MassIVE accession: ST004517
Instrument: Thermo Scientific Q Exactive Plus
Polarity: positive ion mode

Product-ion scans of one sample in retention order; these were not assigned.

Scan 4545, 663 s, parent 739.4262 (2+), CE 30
110.036 / 20; 133.086 / 31; 149.023 / 14; 177.112 / 11; 193.050 / 40; 237.076 / 100; 238.079 / 8; 281.102 / 12; 325.128 / 6; 369.155 / 5; 730.914 / 10; 731.415 / 6; 739.428 / 34; 1224.753 / 6

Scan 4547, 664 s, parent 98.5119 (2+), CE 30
51.643 / 8; 53.039 / 9; 55.055 / 13; 57.936 / 15; 68.083 / 56; 70.066 / 15; 71.050 / 10; 72.938 / 22; 79.055 / 27; 81.070 / 100; 87.004 / 25; 110.481 / 7; 113.964 / 17; 131.974 / 11

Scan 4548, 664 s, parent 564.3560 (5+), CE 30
199.125 / 69; 207.639 / 17; 221.139 / 100; 221.641 / 16; 229.652 / 42; 243.152 / 44; 251.665 / 32; 265.165 / 31; 273.678 / 27; 283.175 / 17; 285.516 / 22; 295.691 / 20; 300.191 / 22; 317.705 / 19

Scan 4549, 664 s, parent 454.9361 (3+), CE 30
110.036 / 100; 110.538 / 13; 133.086 / 38; 149.023 / 12; 176.075 / 8; 177.112 / 16; 193.049 / 19; 237.076 / 11; 251.120 / 12; 273.133 / 14; 281.102 / 23; 295.146 / 12; 325.128 / 19; 369.154 / 17

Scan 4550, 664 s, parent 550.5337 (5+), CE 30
190.120 / 15; 199.125 / 84; 199.627 / 17; 207.065 / 28; 221.138 / 100; 221.640 / 12; 239.148 / 10; 243.151 / 32; 265.165 / 24; 283.175 / 24; 327.202 / 17; 353.217 / 9; 371.229 / 16; 415.254 / 13

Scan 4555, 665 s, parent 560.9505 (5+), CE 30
199.125 / 73; 207.639 / 15; 221.139 / 100; 221.641 / 21; 229.652 / 29; 243.152 / 43; 251.665 / 25; 265.165 / 26; 273.678 / 22; 283.175 / 22; 285.515 / 20; 300.191 / 16; 353.218 / 15; 558.349 / 16

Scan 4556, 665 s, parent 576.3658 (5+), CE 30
199.125 / 60; 221.139 / 100; 229.652 / 27; 243.152 / 40; 251.665 / 29; 265.165 / 31; 273.678 / 25; 295.691 / 21; 569.558 / 21; 569.758 / 34; 569.956 / 28; 572.962 / 23; 573.162 / 35; 573.361 / 30

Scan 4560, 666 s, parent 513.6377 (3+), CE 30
110.036 / 18; 133.086 / 44; 149.023 / 30; 177.112 / 20; 193.050 / 88; 194.053 / 8; 221.139 / 12; 237.076 / 100; 238.079 / 11; 281.102 / 6; 634.894 / 7; 643.407 / 7; 665.418 / 6; 761.440 / 7

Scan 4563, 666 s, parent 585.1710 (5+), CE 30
221.139 / 100; 229.652 / 31; 243.152 / 37; 251.665 / 31; 265.164 / 29; 273.678 / 22; 295.692 / 20; 462.202 / 27; 578.362 / 35; 578.563 / 56; 578.762 / 49; 581.768 / 26; 581.967 / 52; 582.167 / 33

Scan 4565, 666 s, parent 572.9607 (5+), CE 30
199.125 / 58; 199.627 / 15; 207.639 / 18; 221.138 / 100; 221.639 / 17; 229.652 / 28; 243.151 / 44; 243.653 / 15; 251.665 / 23; 265.163 / 23; 270.840 / 15; 273.677 / 24; 283.175 / 21; 285.515 / 14

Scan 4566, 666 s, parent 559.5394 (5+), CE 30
199.125 / 89; 199.628 / 18; 219.123 / 11; 221.139 / 100; 221.640 / 14; 229.652 / 13; 243.151 / 41; 251.665 / 12; 265.165 / 34; 283.176 / 25; 309.192 / 15; 327.201 / 17; 371.228 / 12; 554.597 / 13

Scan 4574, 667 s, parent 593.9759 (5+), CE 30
207.065 / 75; 221.138 / 100; 229.652 / 31; 243.152 / 42; 251.665 / 26; 265.165 / 22; 273.677 / 22; 300.191 / 19; 587.167 / 31; 587.366 / 49; 587.566 / 33; 590.572 / 25; 590.773 / 46; 590.971 / 24

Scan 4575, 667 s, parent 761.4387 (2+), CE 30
110.036 / 28; 133.086 / 42; 149.023 / 21; 177.112 / 17; 193.049 / 50; 221.139 / 6; 237.076 / 100; 238.079 / 9; 281.102 / 43; 325.128 / 12; 369.155 / 7; 752.925 / 13; 753.428 / 11; 761.440 / 47

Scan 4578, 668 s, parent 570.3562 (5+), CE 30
199.125 / 64; 207.638 / 14; 221.139 / 100; 221.640 / 15; 229.652 / 21; 243.151 / 38; 251.665 / 16; 265.165 / 28; 270.838 / 15; 273.678 / 16; 283.175 / 21; 563.748 / 15; 567.153 / 21; 567.354 / 24

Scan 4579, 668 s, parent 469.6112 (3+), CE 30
110.036 / 100; 110.538 / 11; 133.086 / 39; 149.023 / 11; 177.112 / 13; 193.049 / 18; 237.075 / 10; 273.132 / 9; 281.102 / 18; 295.147 / 11; 317.160 / 12; 325.128 / 16; 339.173 / 9; 369.155 / 12

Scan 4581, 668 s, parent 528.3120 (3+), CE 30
110.036 / 15; 133.086 / 42; 149.023 / 24; 177.112 / 18; 193.049 / 69; 194.053 / 7; 199.125 / 6; 221.139 / 9; 237.076 / 100; 238.079 / 12; 281.102 / 6; 656.907 / 7; 665.420 / 9; 687.432 / 6

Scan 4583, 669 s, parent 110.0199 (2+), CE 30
67.281 / 21; 68.067 / 100; 68.071 / 68; 96.198 / 23; 97.423 / 87; 101.581 / 19

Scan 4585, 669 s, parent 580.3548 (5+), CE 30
199.125 / 63; 221.138 / 100; 221.640 / 19; 229.651 / 16; 243.151 / 41; 243.652 / 17; 265.164 / 22; 265.664 / 17; 283.174 / 21; 327.201 / 15; 575.608 / 31; 575.857 / 30; 576.109 / 32; 576.358 / 20

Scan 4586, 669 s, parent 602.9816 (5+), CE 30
221.139 / 100; 221.640 / 20; 229.652 / 25; 243.152 / 31; 251.665 / 26; 265.165 / 23; 273.678 / 21; 317.705 / 20; 595.973 / 22; 596.172 / 54; 596.373 / 31; 599.378 / 34; 599.578 / 57; 599.778 / 50

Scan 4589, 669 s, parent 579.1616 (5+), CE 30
199.125 / 59; 221.139 / 100; 229.652 / 26; 243.152 / 33; 251.665 / 24; 265.165 / 26; 273.678 / 20; 283.175 / 21; 575.608 / 51; 575.858 / 53; 575.957 / 25; 679.416 / 19; 723.442 / 22; 767.470 / 22

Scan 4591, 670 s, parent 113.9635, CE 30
65.052 / 16; 68.197 / 34; 68.201 / 100; 73.623 / 16; 81.121 / 15; 97.423 / 53; 101.532 / 17; 111.041 / 16

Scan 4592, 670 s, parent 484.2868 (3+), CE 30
110.036 / 100; 110.538 / 13; 133.086 / 43; 149.023 / 11; 176.075 / 9; 177.112 / 18; 193.049 / 20; 221.139 / 8; 237.076 / 11; 273.133 / 8; 281.102 / 21; 295.146 / 7; 325.128 / 16; 369.154 / 13

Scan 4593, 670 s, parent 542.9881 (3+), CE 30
133.086 / 56; 149.023 / 32; 177.112 / 25; 193.049 / 97; 194.053 / 9; 199.125 / 7; 221.138 / 12; 237.076 / 100; 238.079 / 10; 281.102 / 7; 678.918 / 7; 687.432 / 10; 687.933 / 7; 709.446 / 7

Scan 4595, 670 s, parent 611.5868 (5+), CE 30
221.138 / 100; 229.652 / 31; 243.151 / 36; 251.664 / 31; 265.165 / 27; 273.678 / 22; 604.777 / 26; 604.976 / 66; 605.177 / 47; 605.378 / 26; 608.182 / 57; 608.383 / 88; 608.583 / 73; 608.784 / 38

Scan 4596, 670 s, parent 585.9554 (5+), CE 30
221.138 / 100; 221.640 / 17; 229.652 / 14; 243.151 / 43; 251.664 / 15; 265.164 / 32; 273.678 / 9; 283.175 / 24; 295.690 / 11; 309.191 / 11; 327.201 / 15; 353.218 / 10; 371.230 / 10; 415.256 / 9

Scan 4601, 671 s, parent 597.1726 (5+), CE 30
221.138 / 100; 229.652 / 23; 243.151 / 50; 251.664 / 22; 265.164 / 33; 283.175 / 25; 327.202 / 17; 590.167 / 22; 590.365 / 24; 593.370 / 21; 593.568 / 40; 593.769 / 48; 593.969 / 18; 597.171 / 20

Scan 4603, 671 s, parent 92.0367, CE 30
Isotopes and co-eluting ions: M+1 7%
52.019 / 52; 68.029 / 27; 68.033 / 100; 89.002 / 27

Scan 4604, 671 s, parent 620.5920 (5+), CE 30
221.138 / 100; 229.652 / 26; 243.152 / 33; 251.665 / 32; 265.165 / 22; 283.175 / 18; 613.581 / 25; 613.783 / 48; 613.983 / 41; 616.989 / 37; 617.188 / 80; 617.388 / 54; 617.589 / 29; 620.590 / 21

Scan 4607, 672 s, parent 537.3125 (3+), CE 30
117.091 / 6; 124.081 / 6; 131.070 / 6; 133.086 / 66; 149.023 / 29; 155.099 / 6; 177.112 / 30; 193.050 / 63; 199.125 / 8; 221.138 / 14; 237.076 / 100; 238.079 / 10; 243.151 / 7; 281.102 / 12

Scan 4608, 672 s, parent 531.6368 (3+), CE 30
110.036 / 33; 124.080 / 10; 131.070 / 10; 133.086 / 82; 149.023 / 31; 155.099 / 8; 177.112 / 44; 193.050 / 60; 199.126 / 14; 221.138 / 21; 237.076 / 100; 238.079 / 10; 243.152 / 9; 281.102 / 17

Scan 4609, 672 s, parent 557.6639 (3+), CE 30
124.081 / 5; 133.086 / 47; 149.023 / 28; 177.112 / 21; 193.049 / 80; 194.053 / 6; 199.125 / 6; 221.138 / 11; 237.076 / 100; 238.079 / 11; 281.102 / 7; 700.932 / 6; 709.446 / 11; 709.948 / 6

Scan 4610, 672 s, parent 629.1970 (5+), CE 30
221.139 / 100; 229.652 / 25; 243.152 / 39; 251.665 / 29; 265.165 / 24; 273.678 / 23; 622.386 / 22; 622.588 / 38; 622.788 / 42; 622.988 / 26; 625.794 / 44; 625.993 / 89; 626.194 / 59; 626.394 / 33

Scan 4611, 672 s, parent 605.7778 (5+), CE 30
207.639 / 19; 221.139 / 100; 229.652 / 20; 243.152 / 29; 251.665 / 23; 265.164 / 30; 283.175 / 24; 295.692 / 17; 598.968 / 26; 602.173 / 41; 602.375 / 71; 602.573 / 53; 602.775 / 19; 605.780 / 27

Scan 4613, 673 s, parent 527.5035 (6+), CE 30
221.139 / 96; 221.640 / 14; 229.652 / 20; 237.076 / 100; 243.152 / 34; 251.665 / 20; 265.165 / 27; 270.840 / 13; 273.678 / 16; 281.101 / 17; 283.175 / 20; 295.691 / 18; 325.128 / 14; 466.934 / 20

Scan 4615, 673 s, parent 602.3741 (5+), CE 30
221.138 / 97; 229.652 / 28; 243.152 / 33; 251.665 / 29; 265.165 / 29; 265.662 / 28; 273.678 / 21; 315.199 / 21; 597.620 / 75; 597.870 / 100; 598.121 / 93; 598.370 / 32; 602.379 / 69; 723.445 / 42

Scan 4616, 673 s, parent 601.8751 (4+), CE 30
177.112 / 100; 199.125 / 34; 205.107 / 18; 221.138 / 54; 229.652 / 16; 243.152 / 20; 243.650 / 16; 251.665 / 18; 265.164 / 14; 265.663 / 18; 597.619 / 24; 597.870 / 27; 598.121 / 15; 723.445 / 18

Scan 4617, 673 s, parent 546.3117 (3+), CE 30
117.091 / 6; 124.081 / 7; 133.086 / 58; 149.023 / 24; 177.112 / 26; 193.049 / 53; 199.125 / 11; 221.139 / 16; 237.076 / 100; 238.079 / 11; 243.152 / 6; 281.102 / 10; 414.300 / 40; 432.311 / 12

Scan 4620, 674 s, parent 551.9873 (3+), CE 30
117.091 / 5; 124.080 / 8; 133.086 / 60; 149.023 / 27; 177.112 / 29; 193.049 / 59; 194.053 / 6; 199.125 / 10; 221.138 / 16; 229.651 / 5; 237.076 / 100; 238.079 / 11; 281.102 / 12; 454.292 / 19

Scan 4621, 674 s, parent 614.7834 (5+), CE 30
221.138 / 100; 221.640 / 15; 229.651 / 19; 243.151 / 30; 251.665 / 18; 265.165 / 26; 283.176 / 25; 309.191 / 17; 327.201 / 19; 610.978 / 28; 611.178 / 42; 611.379 / 32; 611.578 / 31; 614.776 / 28

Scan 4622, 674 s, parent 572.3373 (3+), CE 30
124.080 / 6; 133.086 / 56; 149.023 / 30; 155.099 / 6; 177.112 / 26; 193.049 / 81; 194.053 / 7; 199.125 / 6; 221.138 / 11; 237.076 / 100; 238.079 / 10; 281.102 / 8; 731.458 / 11; 731.959 / 7

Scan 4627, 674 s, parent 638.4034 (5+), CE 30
221.138 / 100; 229.652 / 18; 243.151 / 45; 265.164 / 31; 283.175 / 25; 309.192 / 15; 327.202 / 18; 621.311 / 42; 631.392 / 18; 634.595 / 16; 634.799 / 37; 634.998 / 30; 635.198 / 25; 635.392 / 19

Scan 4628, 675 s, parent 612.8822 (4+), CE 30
177.112 / 100; 199.125 / 34; 205.107 / 14; 221.138 / 56; 229.652 / 18; 243.151 / 20; 243.650 / 15; 251.664 / 14; 265.663 / 16; 608.626 / 18; 608.876 / 30; 609.128 / 18; 612.884 / 15; 767.469 / 16

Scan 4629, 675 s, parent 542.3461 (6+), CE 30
229.653 / 16; 237.076 / 100; 243.151 / 39; 251.664 / 14; 265.164 / 24; 273.677 / 13; 281.101 / 25; 283.175 / 22; 325.127 / 13; 327.201 / 14; 369.154 / 11; 481.609 / 13; 487.283 / 17; 542.353 / 17

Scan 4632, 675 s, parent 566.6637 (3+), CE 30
124.080 / 8; 131.070 / 7; 133.086 / 57; 149.023 / 28; 177.112 / 28; 193.049 / 56; 199.125 / 8; 221.138 / 16; 237.076 / 100; 238.079 / 12; 243.152 / 5; 281.102 / 14; 325.128 / 5; 731.460 / 6

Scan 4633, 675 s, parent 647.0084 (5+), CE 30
221.641 / 36; 229.652 / 39; 243.151 / 82; 251.665 / 45; 265.165 / 69; 283.175 / 59; 309.190 / 36; 639.994 / 39; 640.198 / 52; 643.402 / 57; 643.603 / 100; 643.802 / 54; 644.005 / 33; 647.008 / 60

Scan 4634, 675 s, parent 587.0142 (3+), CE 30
124.080 / 5; 133.086 / 51; 149.023 / 27; 177.112 / 23; 193.049 / 74; 194.053 / 6; 199.125 / 6; 221.138 / 13; 237.076 / 100; 238.079 / 10; 281.102 / 9; 744.958 / 6; 753.471 / 11; 753.972 / 8

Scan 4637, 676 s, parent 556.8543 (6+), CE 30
229.652 / 18; 237.076 / 100; 238.079 / 16; 243.151 / 35; 251.665 / 25; 265.165 / 25; 273.678 / 20; 281.102 / 21; 283.174 / 17; 317.705 / 14; 325.129 / 14; 353.217 / 14; 501.959 / 15; 551.180 / 24

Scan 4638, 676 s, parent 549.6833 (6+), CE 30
229.651 / 51; 237.076 / 46; 243.151 / 100; 243.653 / 37; 251.664 / 40; 265.164 / 75; 283.175 / 54; 285.515 / 31; 300.191 / 28; 309.191 / 29; 327.201 / 39; 353.217 / 26; 371.229 / 28; 415.254 / 31

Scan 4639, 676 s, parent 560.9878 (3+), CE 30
117.091 / 9; 124.081 / 15; 131.070 / 9; 133.086 / 100; 146.093 / 12; 149.023 / 16; 155.099 / 11; 177.112 / 55; 193.049 / 32; 199.125 / 19; 221.138 / 28; 237.076 / 47; 243.151 / 9; 281.102 / 11

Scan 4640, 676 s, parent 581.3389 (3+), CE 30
124.081 / 6; 131.070 / 5; 133.086 / 53; 149.023 / 26; 177.112 / 26; 193.049 / 54; 199.125 / 7; 221.138 / 13; 229.652 / 5; 237.076 / 100; 238.079 / 11; 251.665 / 5; 281.102 / 12; 325.129 / 5

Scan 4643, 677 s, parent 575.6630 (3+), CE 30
124.081 / 12; 131.070 / 7; 133.086 / 81; 146.094 / 7; 149.023 / 25; 155.099 / 7; 177.112 / 41; 193.049 / 50; 199.125 / 14; 221.138 / 21; 237.076 / 100; 238.079 / 10; 243.151 / 11; 281.102 / 14

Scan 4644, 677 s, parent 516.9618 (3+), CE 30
110.036 / 100; 110.538 / 12; 124.081 / 6; 133.086 / 64; 149.023 / 21; 176.075 / 11; 177.112 / 28; 193.049 / 27; 198.089 / 6; 221.138 / 12; 237.076 / 22; 281.102 / 22; 325.128 / 15; 369.155 / 8

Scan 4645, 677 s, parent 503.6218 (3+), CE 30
110.036 / 100; 110.538 / 11; 124.081 / 10; 133.086 / 65; 146.094 / 7; 149.023 / 13; 176.075 / 8; 177.112 / 29; 193.049 / 23; 221.138 / 11; 237.076 / 12; 281.102 / 20; 325.128 / 16; 369.155 / 11

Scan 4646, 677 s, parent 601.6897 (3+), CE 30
133.086 / 45; 149.023 / 25; 177.112 / 22; 193.049 / 67; 194.053 / 6; 199.125 / 7; 221.138 / 12; 229.652 / 5; 237.076 / 100; 238.079 / 10; 281.102 / 9; 596.014 / 5; 775.484 / 12; 775.985 / 8

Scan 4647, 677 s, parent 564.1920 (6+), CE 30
237.075 / 52; 243.151 / 100; 251.664 / 37; 265.164 / 91; 270.840 / 27; 283.175 / 58; 285.515 / 28; 295.692 / 28; 309.191 / 31; 327.202 / 36; 353.217 / 29; 371.227 / 28; 547.331 / 34; 558.686 / 38

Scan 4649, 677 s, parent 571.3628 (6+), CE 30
237.076 / 100; 243.152 / 33; 251.665 / 20; 265.165 / 25; 281.102 / 25; 283.174 / 17; 295.692 / 12; 309.190 / 13; 325.129 / 16; 327.202 / 16; 357.279 / 19; 516.636 / 16; 531.310 / 13; 566.022 / 13

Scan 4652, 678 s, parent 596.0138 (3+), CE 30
124.081 / 6; 131.070 / 6; 133.086 / 54; 149.023 / 25; 177.112 / 25; 193.049 / 55; 199.125 / 8; 221.138 / 15; 229.652 / 6; 237.076 / 100; 238.079 / 10; 243.151 / 6; 281.102 / 12; 325.129 / 6

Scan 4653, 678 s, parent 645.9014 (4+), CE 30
177.112 / 100; 193.050 / 24; 199.125 / 37; 205.107 / 23; 221.138 / 49; 229.652 / 20; 243.152 / 22; 251.665 / 18; 641.646 / 29; 641.895 / 43; 642.146 / 22; 645.904 / 44; 767.471 / 19; 811.496 / 19

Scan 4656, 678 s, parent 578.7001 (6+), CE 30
243.151 / 100; 251.664 / 44; 265.165 / 73; 270.840 / 27; 273.678 / 39; 283.175 / 56; 309.192 / 32; 327.201 / 37; 353.218 / 31; 371.228 / 30; 573.195 / 39; 573.358 / 39; 652.410 / 27; 679.418 / 25

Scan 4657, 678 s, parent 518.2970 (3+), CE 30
110.036 / 100; 110.538 / 12; 124.080 / 7; 131.070 / 6; 133.086 / 59; 149.023 / 16; 176.076 / 11; 177.112 / 25; 193.049 / 30; 221.139 / 12; 237.076 / 21; 281.102 / 21; 325.128 / 14; 369.155 / 10
